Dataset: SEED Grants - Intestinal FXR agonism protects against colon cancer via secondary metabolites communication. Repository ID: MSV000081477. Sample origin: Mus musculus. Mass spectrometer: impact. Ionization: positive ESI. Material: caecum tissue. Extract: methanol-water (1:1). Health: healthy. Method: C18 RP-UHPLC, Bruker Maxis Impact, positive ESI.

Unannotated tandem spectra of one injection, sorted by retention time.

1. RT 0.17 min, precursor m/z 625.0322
331.954 ... 2
393.971 ... 3
413.978 ... 3
455.987 ... 3
475.993 ... 3
477.990 ... 5
540.006 ... 14
541.008 ... 4
558.016 ... 5
622.029 ... 100
623.032 ... 32

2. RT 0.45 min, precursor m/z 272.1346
96.079 ... 5
110.035 ... 27
111.038 ... 6
113.032 ... 7
114.091 ... 6
115.077 ... 10
123.057 ... 11
123.093 ... 13
124.050 ... 6
124.075 ... 6
137.070 ... 6
150.083 ... 6
153.042 ... 7
166.098 ... 100
167.102 ... 11
184.109 ... 5
188.090 ... 7
207.076 ... 12
210.085 ... 6
212.101 ... 51
214.094 ... 8
229.134 ... 5

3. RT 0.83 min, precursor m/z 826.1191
146.060 ... 2
188.070 ... 29
189.073 ... 3
205.097 ... 9
622.028 ... 100
623.031 ... 14

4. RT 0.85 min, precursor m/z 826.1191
146.059 ... 3
188.070 ... 33
189.073 ... 4
205.097 ... 8
622.029 ... 100
623.032 ... 14

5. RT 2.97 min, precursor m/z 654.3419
113.071 ... 3
127.086 ... 4
132.102 ... 4
141.064 ... 4
155.082 ... 11
156.079 ... 3
187.071 ... 6
198.131 ... 3
212.138 ... 28
213.143 ... 3
240.133 ... 10
243.134 ... 12
256.131 ... 5
261.145 ... 5
284.124 ... 38
285.125 ... 6
300.162 ... 3
302.134 ... 4
318.163 ... 8
397.207 ... 6
415.218 ... 100
416.221 ... 18

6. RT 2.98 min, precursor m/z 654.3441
127.085 ... 4
141.065 ... 4
155.081 ... 25
156.081 ... 4
187.070 ... 14
212.138 ... 37
213.143 ... 4
240.133 ... 14
243.135 ... 20
244.134 ... 6
249.125 ... 5
256.127 ... 10
261.147 ... 5
284.123 ... 50
285.126 ... 4
302.135 ... 9
318.167 ... 9
369.211 ... 6
397.211 ... 7
415.218 ... 100
416.220 ... 18
654.346 ... 4

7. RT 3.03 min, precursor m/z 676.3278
147.115 ... 5
185.184 ... 4
187.148 ... 5
223.112 ... 4
234.120 ... 5
294.148 ... 4
311.103 ... 3
342.143 ... 5
406.187 ... 5
423.186 ... 3
434.210 ... 3
435.202 ... 8
437.202 ... 4
456.020 ... 4
517.234 ... 4
536.284 ... 4
563.242 ... 35
564.247 ... 16
633.280 ... 6
659.303 ... 4
665.749 ... 4
676.328 ... 100

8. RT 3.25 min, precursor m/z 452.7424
86.098 ... 14
103.056 ... 6
120.081 ... 100
121.084 ... 8
129.103 ... 18
130.084 ... 6
147.115 ... 11
185.090 ... 13
186.126 ... 9
204.134 ... 60
213.087 ... 13
233.165 ... 54
234.166 ... 9
256.129 ... 5
261.163 ... 7
266.118 ... 5
319.163 ... 26
320.162 ... 7
328.109 ... 10
329.115 ... 8
385.131 ... 5
434.192 ... 28

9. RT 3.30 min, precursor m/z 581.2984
120.080 ... 66
129.104 ... 10
136.075 ... 13
157.099 ... 6
159.079 ... 8
178.004 ... 7
193.105 ... 11
200.103 ... 7
225.173 ... 8
231.111 ... 11
253.166 ... 7
265.154 ... 19
269.160 ... 11
276.132 ... 13
313.233 ... 14
340.668 ... 9
368.186 ... 14
369.212 ... 7
385.220 ... 100
386.226 ... 18
440.242 ... 6
565.305 ... 9

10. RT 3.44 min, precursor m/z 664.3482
129.102 ... 37
136.074 ... 23
155.079 ... 17
171.111 ... 40
172.116 ... 62
184.152 ... 16
199.105 ... 17
217.139 ... 76
218.139 ... 20
229.151 ... 20
230.072 ... 20
331.123 ... 39
343.164 ... 35
415.218 ... 45
416.214 ... 20
428.184 ... 75
476.735 ... 17
533.273 ... 19
542.290 ... 100
542.785 ... 78
543.314 ... 32
622.026 ... 29

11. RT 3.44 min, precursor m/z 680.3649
102.056 ... 11
129.099 ... 19
136.075 ... 16
144.122 ... 10
147.118 ... 9
159.089 ... 19
171.113 ... 10
213.124 ... 13
226.117 ... 20
227.115 ... 10
228.130 ... 8
229.156 ... 9
240.129 ... 12
257.155 ... 8
299.197 ... 9
331.232 ... 8
372.221 ... 26
399.222 ... 9
473.267 ... 9
530.285 ... 12
601.332 ... 10
622.029 ... 100

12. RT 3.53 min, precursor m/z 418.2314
120.081 ... 6
132.079 ... 7
143.086 ... 5
146.097 ... 6
166.090 ... 7
175.087 ... 11
179.094 ... 6
180.101 ... 17
193.096 ... 68
194.099 ... 11
205.097 ... 12
233.089 ... 5
247.144 ... 10
248.147 ... 6
249.157 ... 35
250.163 ... 8
275.140 ... 5
276.145 ... 5
293.150 ... 23
294.157 ... 100
295.161 ... 20
418.237 ... 14

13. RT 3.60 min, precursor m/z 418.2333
134.094 ... 5
147.092 ... 4
159.093 ... 9
166.087 ... 10
175.085 ... 6
180.101 ... 8
187.084 ... 5
193.097 ... 83
194.099 ... 9
205.097 ... 21
207.115 ... 5
247.143 ... 8
249.159 ... 58
250.164 ... 9
275.138 ... 6
276.146 ... 9
285.182 ... 4
293.149 ... 25
294.157 ... 100
295.158 ... 22
319.164 ... 8
418.233 ... 18

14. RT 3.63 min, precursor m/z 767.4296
155.081 ... 8
187.073 ... 4
197.134 ... 4
211.111 ... 4
226.152 ... 19
243.132 ... 10
254.149 ... 72
255.153 ... 18
256.128 ... 4
284.125 ... 26
302.134 ... 5
308.196 ... 8
325.218 ... 5
353.217 ... 26
354.218 ... 5
397.208 ... 5
405.256 ... 4
406.251 ... 4
415.218 ... 100
416.220 ... 21
514.287 ... 7
767.431 ... 6

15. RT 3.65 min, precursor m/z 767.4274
143.116 ... 4
155.081 ... 11
187.069 ... 7
197.131 ... 7
226.155 ... 18
243.133 ... 9
254.149 ... 73
255.153 ... 15
256.129 ... 7
284.124 ... 31
285.125 ... 4
308.198 ... 8
326.224 ... 5
353.218 ... 24
397.200 ... 6
415.218 ... 100
416.222 ... 21
417.229 ... 4
514.288 ... 6
515.289 ... 5
636.331 ... 4
767.432 ... 7

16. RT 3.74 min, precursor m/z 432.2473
125.063 ... 5
148.077 ... 5
166.087 ... 16
180.101 ... 7
188.106 ... 5
193.096 ... 70
194.080 ... 5
194.105 ... 8
205.098 ... 23
206.098 ... 7
207.112 ... 5
234.094 ... 7
260.095 ... 7
261.160 ... 15
262.164 ... 6
263.177 ... 32
298.188 ... 5
307.168 ... 15
308.172 ... 100
309.173 ... 37
323.209 ... 6
432.250 ... 19

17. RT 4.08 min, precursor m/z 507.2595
120.086 ... 11
130.063 ... 11
146.060 ... 9
177.102 ... 6
194.104 ... 8
253.189 ... 7
274.135 ... 13
305.143 ... 7
319.144 ... 11
320.138 ... 6
320.197 ... 9
336.156 ... 8
362.147 ... 10
369.242 ... 9
380.157 ... 23
381.165 ... 11
382.182 ... 11
469.251 ... 10
489.247 ... 13
505.242 ... 100
505.320 ... 14
507.258 ... 20

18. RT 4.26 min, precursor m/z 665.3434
129.102 ... 62
140.068 ... 35
160.087 ... 37
204.108 ... 46
205.095 ... 67
216.138 ... 46
217.138 ... 51
226.117 ... 34
244.129 ... 100
316.163 ... 43
357.210 ... 35
372.196 ... 42
416.180 ... 63
417.189 ... 98
425.258 ... 48
433.251 ... 37
434.237 ... 35
471.262 ... 35
481.263 ... 37
617.156 ... 53
623.357 ... 36
665.336 ... 84

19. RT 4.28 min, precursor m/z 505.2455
130.088 ... 4
154.064 ... 5
171.091 ... 35
178.086 ... 6
180.102 ... 13
203.081 ... 21
207.106 ... 4
215.081 ... 11
234.111 ... 5
235.121 ... 17
249.133 ... 5
293.137 ... 4
307.143 ... 100
308.148 ... 39
309.160 ... 25
319.146 ... 8
365.150 ... 4
369.234 ... 4
382.173 ... 10
433.228 ... 5
434.244 ... 5
503.297 ... 4

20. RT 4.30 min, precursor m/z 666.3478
129.104 ... 7
221.089 ... 6
231.150 ... 6
273.158 ... 8
275.175 ... 16
281.153 ... 7
293.192 ... 6
343.167 ... 7
372.190 ... 11
373.193 ... 7
399.183 ... 6
416.183 ... 8
417.180 ... 9
425.252 ... 38
426.256 ... 12
469.245 ... 11
470.249 ... 7
497.274 ... 16
593.345 ... 7
622.025 ... 13
622.360 ... 15
666.352 ... 100

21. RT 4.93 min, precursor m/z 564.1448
413.306 ... 2
414.317 ... 1
444.124 ... 1
446.119 ... 4
447.262 ... 1
491.120 ... 2
503.134 ... 4
504.134 ... 3
505.081 ... 2
505.132 ... 59
506.134 ... 19
507.133 ... 5
562.145 ... 3
564.145 ... 100

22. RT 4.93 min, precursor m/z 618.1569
125.990 ... 5
274.935 ... 5
291.937 ... 6
329.958 ... 6
331.949 ... 13
349.965 ... 5
351.957 ... 6
352.940 ... 5
393.971 ... 18
395.964 ... 8
413.977 ... 15
415.974 ... 16
455.989 ... 22
457.984 ... 5
475.990 ... 21
477.988 ... 42
540.005 ... 97
558.018 ... 33
559.142 ... 37
560.146 ... 17
616.152 ... 5
618.155 ... 100

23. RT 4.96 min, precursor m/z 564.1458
112.078 ... 2
135.113 ... 2
201.126 ... 1
305.131 ... 1
394.672 ... 2
420.129 ... 2
431.270 ... 2
445.228 ... 2
446.115 ... 5
460.142 ... 2
465.167 ... 2
481.239 ... 1
501.168 ... 2
503.134 ... 3
504.137 ... 2
505.131 ... 48
506.132 ... 9
507.134 ... 3
562.156 ... 9
562.288 ... 2
562.365 ... 2
564.144 ... 100

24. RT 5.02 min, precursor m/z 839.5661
101.070 ... 5
110.072 ... 5
120.079 ... 15
129.103 ... 17
136.075 ... 12
155.081 ... 5
159.089 ... 5
185.092 ... 5
201.120 ... 14
215.135 ... 5
243.141 ... 6
283.138 ... 6
299.144 ... 4
413.186 ... 4
429.261 ... 13
430.262 ... 6
431.275 ... 100
432.281 ... 23
433.288 ... 7
449.288 ... 11
629.336 ... 5
655.385 ... 6

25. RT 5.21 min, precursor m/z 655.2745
86.097 ... 4
98.986 ... 4
152.071 ... 5
173.127 ... 4
178.047 ... 6
199.111 ... 4
238.132 ... 5
249.104 ... 5
324.193 ... 5
345.240 ... 4
347.702 ... 5
355.264 ... 13
356.276 ... 4
384.223 ... 4
440.280 ... 7
449.269 ... 4
495.131 ... 6
568.136 ... 4
582.239 ... 6
610.829 ... 4
630.156 ... 13
655.273 ... 100

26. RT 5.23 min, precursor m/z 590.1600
472.135 ... 3
529.152 ... 3
530.159 ... 1
531.147 ... 50
532.149 ... 16
533.154 ... 3
588.164 ... 6
590.160 ... 100

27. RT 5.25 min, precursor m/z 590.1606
472.133 ... 4
473.139 ... 2
529.152 ... 4
530.151 ... 1
531.147 ... 56
532.150 ... 20
533.152 ... 3
588.166 ... 6
590.160 ... 100

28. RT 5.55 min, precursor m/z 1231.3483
498.149 ... 7
560.148 ... 3
571.177 ... 19
572.180 ... 7
573.190 ... 3
597.153 ... 3
613.175 ... 5
614.175 ... 4
615.168 ... 100
616.172 ... 56
617.181 ... 12
618.186 ... 3
1229.351 ... 6
1231.346 ... 55

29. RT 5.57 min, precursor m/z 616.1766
498.150 ... 4
555.167 ... 3
556.170 ... 1
557.163 ... 49
558.166 ... 17
559.169 ... 3
614.181 ... 6
616.176 ... 100

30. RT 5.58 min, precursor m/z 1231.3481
498.156 ... 4
560.157 ... 2
571.177 ... 20
572.181 ... 9
573.181 ... 3
597.161 ... 4
613.175 ... 9
614.173 ... 5
615.169 ... 100
615.282 ... 2
616.172 ... 58
617.177 ... 13
618.177 ... 2
1213.341 ... 2
1214.327 ... 2
1229.361 ... 3
1231.348 ... 51

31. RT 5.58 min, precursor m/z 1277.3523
159.090 ... 2
187.077 ... 2
498.152 ... 2
542.148 ... 3
560.151 ... 2
571.175 ... 17
572.180 ... 8
597.157 ... 4
613.175 ... 4
614.176 ... 4
615.168 ... 100
616.173 ... 51
617.179 ... 16
618.177 ... 4
1213.338 ... 2
1229.360 ... 7
1230.350 ... 6
1231.347 ... 69
1232.353 ... 58
1233.350 ... 20
1234.351 ... 3
1234.379 ... 3

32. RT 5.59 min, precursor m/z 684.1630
129.101 ... 7
498.155 ... 8
519.170 ... 8
521.141 ... 92
522.139 ... 44
539.148 ... 19
540.150 ... 9
593.172 ... 8
594.167 ... 63
595.175 ... 18
596.183 ... 9
612.185 ... 16
613.191 ... 9
616.167 ... 8
622.032 ... 28
626.152 ... 10
638.155 ... 30
639.165 ... 16
654.176 ... 14
656.170 ... 100
657.176 ... 33
658.178 ... 8

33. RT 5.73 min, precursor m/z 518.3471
123.080 ... 4
128.070 ... 3
135.116 ... 4
173.127 ... 3
175.150 ... 4
180.105 ... 4
195.137 ... 3
243.175 ... 5
247.165 ... 4
248.176 ... 3
336.028 ... 3
337.244 ... 3
349.173 ... 3
363.074 ... 3
414.276 ... 3
482.322 ... 6
482.351 ... 5
483.315 ... 3
500.337 ... 100
501.339 ... 29
502.344 ... 14
518.350 ... 54

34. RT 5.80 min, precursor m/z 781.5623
102.056 ... 5
120.081 ... 10
129.104 ... 11
159.092 ... 5
217.131 ... 5
217.156 ... 4
227.178 ... 6
229.118 ... 5
240.131 ... 5
319.242 ... 5
337.251 ... 35
338.251 ... 5
355.262 ... 100
356.266 ... 28
357.270 ... 5
371.259 ... 5
373.271 ... 47
374.279 ... 8
381.190 ... 5
389.225 ... 5
391.281 ... 16
392.286 ... 7

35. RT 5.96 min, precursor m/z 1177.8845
339.267 ... 6
357.278 ... 100
358.281 ... 26
359.284 ... 3
375.288 ... 18
376.292 ... 4
393.298 ... 2
767.580 ... 3
785.591 ... 15
786.594 ... 8

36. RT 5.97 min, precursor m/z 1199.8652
413.265 ... 9
414.269 ... 2
415.280 ... 100
416.284 ... 25
417.287 ... 3
433.291 ... 25
434.295 ... 6
807.572 ... 19
808.577 ... 9
809.578 ... 2

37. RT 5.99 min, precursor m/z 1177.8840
339.267 ... 6
357.277 ... 100
358.281 ... 26
359.285 ... 3
373.272 ... 3
375.288 ... 14
376.291 ... 4
785.591 ... 8
786.596 ... 4

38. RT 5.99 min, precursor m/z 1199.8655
413.264 ... 69
414.269 ... 14
415.281 ... 100
416.284 ... 30
417.290 ... 6
433.291 ... 30
434.294 ... 9
471.225 ... 3
473.241 ... 4
805.563 ... 2
807.567 ... 13
808.578 ... 7

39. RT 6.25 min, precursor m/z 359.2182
105.069 ... 100
108.092 ... 55
109.112 ... 43
119.086 ... 61
125.056 ... 49
129.069 ... 53
147.114 ... 43
157.097 ... 43
163.075 ... 71
171.112 ... 43
174.128 ... 88
200.146 ... 43
206.081 ... 43
214.170 ... 61
227.061 ... 45
265.058 ... 49
274.180 ... 59
297.985 ... 62
305.211 ... 57
339.219 ... 49
341.178 ... 51
357.217 ... 50

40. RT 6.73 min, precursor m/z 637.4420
313.270 ... 2
317.208 ... 100
318.210 ... 21
325.216 ... 4
341.207 ... 97
342.214 ... 16
343.222 ... 17
355.222 ... 3

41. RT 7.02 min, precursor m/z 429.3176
79.070 ... 7
105.031 ... 8
115.039 ... 15
119.020 ... 8
119.084 ... 18
121.064 ... 9
124.120 ... 7
131.087 ... 10
132.032 ... 7
140.965 ... 8
145.100 ... 13
149.096 ... 15
150.102 ... 8
175.112 ... 12
297.281 ... 9
298.087 ... 7
324.329 ... 14
325.325 ... 10
337.269 ... 7
354.192 ... 11
366.896 ... 8
429.319 ... 100

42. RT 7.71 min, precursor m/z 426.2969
104.053 ... 4
107.086 ... 6
119.086 ... 4
120.084 ... 5
135.115 ... 3
149.095 ... 7
166.047 ... 3
178.037 ... 4
186.946 ... 3
189.002 ... 3
204.948 ... 3
219.209 ... 3
231.150 ... 3
246.088 ... 3
327.227 ... 11
335.200 ... 3
344.960 ... 3
362.235 ... 3
370.262 ... 3
397.778 ... 4
420.936 ... 3
426.299 ... 100

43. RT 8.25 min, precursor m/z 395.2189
116.976 ... 21
143.000 ... 30
145.014 ... 24
148.963 ... 30
149.009 ... 18
157.016 ... 18
158.998 ... 27
161.011 ... 19
170.995 ... 27
173.010 ... 29
174.990 ... 100
177.002 ... 37
181.054 ... 20
184.985 ... 19
185.010 ... 40
187.028 ... 21
189.005 ... 93
191.002 ... 36
191.019 ... 26
199.026 ... 28
203.021 ... 37
367.197 ... 28

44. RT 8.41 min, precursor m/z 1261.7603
126.053 ... 5
138.054 ... 5
144.064 ... 2
168.065 ... 4
186.074 ... 34
204.086 ... 64
205.092 ... 8
366.138 ... 100
367.145 ... 21
368.148 ... 7
528.182 ... 2
554.511 ... 5
572.527 ... 5
573.518 ... 4

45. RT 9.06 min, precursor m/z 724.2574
101.071 ... 9
627.157 ... 3
667.204 ... 3
668.194 ... 2
669.197 ... 3
677.221 ... 2
683.232 ... 100
684.235 ... 31
685.230 ... 47
686.226 ... 5
687.246 ... 2
701.244 ... 2

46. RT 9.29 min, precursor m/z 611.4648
117.072 ... 8
119.955 ... 7
131.087 ... 9
149.142 ... 8
161.128 ... 10
167.144 ... 7
175.147 ... 9
178.108 ... 8
203.196 ... 9
207.082 ... 9
215.055 ... 7
250.130 ... 8
262.097 ... 7
316.200 ... 13
318.208 ... 9
330.220 ... 7
332.227 ... 8
421.326 ... 7
497.362 ... 8
609.350 ... 10
609.452 ... 8
611.461 ... 100

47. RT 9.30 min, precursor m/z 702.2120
167.054 ... 17
184.070 ... 9
223.063 ... 43
225.048 ... 23
226.043 ... 15
268.975 ... 10
281.051 ... 15
285.006 ... 32
299.061 ... 56
300.064 ... 18
303.020 ... 10
341.018 ... 8
355.070 ... 100
356.068 ... 33
357.067 ... 11
358.070 ... 8
359.027 ... 50
360.035 ... 8
371.100 ... 27
373.078 ... 11
429.086 ... 25
430.088 ... 8

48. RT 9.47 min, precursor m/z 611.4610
95.085 ... 4
107.049 ... 4
147.118 ... 6
162.912 ... 3
165.091 ... 6
175.149 ... 5
184.884 ... 4
190.128 ... 5
233.148 ... 4
275.160 ... 3
302.228 ... 4
313.928 ... 3
316.207 ... 5
317.211 ... 3
318.219 ... 3
331.224 ... 7
332.232 ... 6
333.230 ... 4
351.272 ... 4
427.354 ... 4
609.448 ... 8
611.464 ... 100

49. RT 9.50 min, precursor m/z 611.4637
123.122 ... 4
165.168 ... 6
190.125 ... 4
209.160 ... 4
211.169 ... 4
219.133 ... 8
233.147 ... 12
249.145 ... 5
259.211 ... 6
261.150 ... 7
275.162 ... 5
281.107 ... 5
316.199 ... 9
318.212 ... 6
330.217 ... 4
370.231 ... 4
374.310 ... 4
595.478 ... 9
596.469 ... 4
609.363 ... 4
609.440 ... 4
611.465 ... 100

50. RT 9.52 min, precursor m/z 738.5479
101.069 ... 2
109.141 ... 2
127.123 ... 2
142.939 ... 2
146.938 ... 3
164.925 ... 3
184.071 ... 2
190.904 ... 2
221.120 ... 2
223.073 ... 2
259.236 ... 2
261.229 ... 2
270.133 ... 2
296.928 ... 2
303.214 ... 2
332.834 ... 2
339.287 ... 2
369.358 ... 2
423.112 ... 2
498.217 ... 2
507.417 ... 2
738.549 ... 100

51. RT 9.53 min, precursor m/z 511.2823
109.099 ... 5
112.120 ... 4
135.117 ... 9
137.125 ... 5
142.939 ... 100
160.945 ... 11
176.157 ... 6
183.149 ... 4
184.888 ... 8
197.148 ... 4
200.068 ... 4
259.190 ... 4
282.276 ... 4
291.952 ... 4
325.802 ... 4
345.123 ... 6
372.776 ... 4
399.420 ... 5
439.041 ... 5
508.327 ... 4

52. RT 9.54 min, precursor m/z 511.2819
142.939 ... 100
144.941 ... 3
147.143 ... 3
160.947 ... 5
180.105 ... 3
184.891 ... 3
219.219 ... 4
227.058 ... 3
240.119 ... 3
283.168 ... 4
342.918 ... 3
346.130 ... 3
363.783 ... 3
445.791 ... 3

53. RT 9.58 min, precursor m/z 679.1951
119.087 ... 8
135.115 ... 7
142.937 ... 100
142.965 ... 6
143.935 ... 6
143.952 ... 7
144.936 ... 8
164.925 ... 14
175.150 ... 5
201.011 ... 7
223.962 ... 5
257.218 ... 5
264.843 ... 26
282.847 ... 5
291.225 ... 5
363.296 ... 6
375.091 ... 6
511.279 ... 5
537.492 ... 8
540.995 ... 6
556.265 ... 6
677.414 ... 7

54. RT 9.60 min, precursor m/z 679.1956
124.122 ... 6
135.107 ... 8
140.055 ... 5
142.939 ... 100
144.937 ... 6
160.950 ... 6
164.923 ... 6
175.149 ... 5
185.115 ... 5
195.119 ... 9
195.982 ... 5
244.213 ... 5
264.846 ... 15
282.858 ... 5
289.988 ... 5
290.822 ... 6
326.287 ... 6
342.772 ... 6
358.290 ... 10
511.275 ... 7
537.492 ... 11
538.519 ... 11

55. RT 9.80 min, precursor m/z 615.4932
114.962 ... 6
123.076 ... 6
131.085 ... 6
173.059 ... 6
176.038 ... 6
187.073 ... 7
189.117 ... 6
217.186 ... 5
247.163 ... 7
249.986 ... 6
258.007 ... 6
278.833 ... 6
284.810 ... 6
317.207 ... 5
357.058 ... 6
552.473 ... 6
557.161 ... 7
594.449 ... 6
595.477 ... 6
612.466 ... 11
613.479 ... 100
615.498 ... 58

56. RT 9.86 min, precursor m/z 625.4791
245.151 ... 3
330.215 ... 14
331.219 ... 2
331.952 ... 2
332.231 ... 2
351.959 ... 2
353.956 ... 2
393.977 ... 3
394.975 ... 2
413.975 ... 2
415.974 ... 2
455.980 ... 2
476.002 ... 5
477.989 ... 6
540.005 ... 13
541.008 ... 5
558.011 ... 4
559.022 ... 2
622.027 ... 100
623.031 ... 52
623.463 ... 11
625.475 ... 8

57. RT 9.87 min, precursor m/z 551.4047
142.948 ... 6
173.093 ... 63
174.100 ... 12
178.898 ... 8
190.906 ... 6
191.103 ... 34
199.079 ... 6
203.016 ... 7
209.119 ... 6
221.055 ... 7
243.135 ... 38
248.249 ... 7
258.159 ... 100
259.161 ... 30
261.140 ... 7
300.118 ... 7
305.134 ... 7
316.234 ... 27
317.236 ... 7
348.223 ... 10
381.187 ... 6
551.403 ... 34

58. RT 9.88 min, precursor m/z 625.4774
231.132 ... 2
330.215 ... 10
331.221 ... 2
331.952 ... 2
393.969 ... 6
415.971 ... 2
455.987 ... 4
475.995 ... 5
477.989 ... 6
478.989 ... 3
540.004 ... 13
541.009 ... 6
558.015 ... 4
559.029 ... 3
622.027 ... 100
623.030 ... 54
623.466 ... 7
625.472 ... 5

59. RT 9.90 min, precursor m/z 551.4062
131.085 ... 7
173.094 ... 83
174.099 ... 14
184.999 ... 5
191.102 ... 35
192.125 ... 8
195.105 ... 6
201.092 ... 15
203.100 ... 7
219.129 ... 11
243.134 ... 8
252.264 ... 8
258.158 ... 100
259.159 ... 19
264.267 ... 27
277.203 ... 6
316.233 ... 39
317.236 ... 9
348.234 ... 7
495.357 ... 5
549.354 ... 12
551.404 ... 30

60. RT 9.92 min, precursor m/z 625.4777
273.143 ... 4
289.940 ... 4
330.215 ... 9
331.216 ... 4
331.952 ... 4
393.968 ... 7
395.972 ... 3
413.972 ... 4
415.974 ... 4
455.992 ... 4
475.995 ... 6
477.991 ... 7
478.992 ... 4
540.008 ... 14
541.012 ... 8
542.011 ... 3
558.020 ... 8
559.017 ... 5
622.029 ... 100
623.032 ... 47
623.462 ... 9
625.479 ... 13

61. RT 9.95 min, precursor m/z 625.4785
259.128 ... 3
273.140 ... 2
291.933 ... 2
330.214 ... 12
331.220 ... 4
331.949 ... 2
332.228 ... 3
351.960 ... 2
393.970 ... 4
413.977 ... 3
415.972 ... 3
475.996 ... 5
476.994 ... 2
477.985 ... 7
540.005 ... 15
541.011 ... 5
558.018 ... 4
559.019 ... 3
622.029 ... 100
623.031 ... 43
623.471 ... 8
625.475 ... 17

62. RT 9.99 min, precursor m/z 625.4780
181.081 ... 2
205.118 ... 3
233.147 ... 2
330.217 ... 8
331.223 ... 2
331.953 ... 2
332.233 ... 4
351.961 ... 3
393.970 ... 3
413.976 ... 5
455.979 ... 3
475.993 ... 5
477.991 ... 6
478.995 ... 3
540.003 ... 12
541.012 ... 3
558.015 ... 3
559.013 ... 3
622.029 ... 100
623.031 ... 47
623.455 ... 6
625.476 ... 20

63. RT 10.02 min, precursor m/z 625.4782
233.150 ... 2
331.222 ... 4
331.949 ... 2
332.228 ... 10
351.961 ... 3
393.969 ... 4
413.967 ... 3
415.971 ... 3
455.989 ... 5
475.990 ... 3
477.985 ... 7
478.990 ... 3
540.009 ... 17
541.010 ... 6
558.014 ... 6
622.029 ... 100
623.033 ... 47
623.471 ... 7
625.480 ... 29
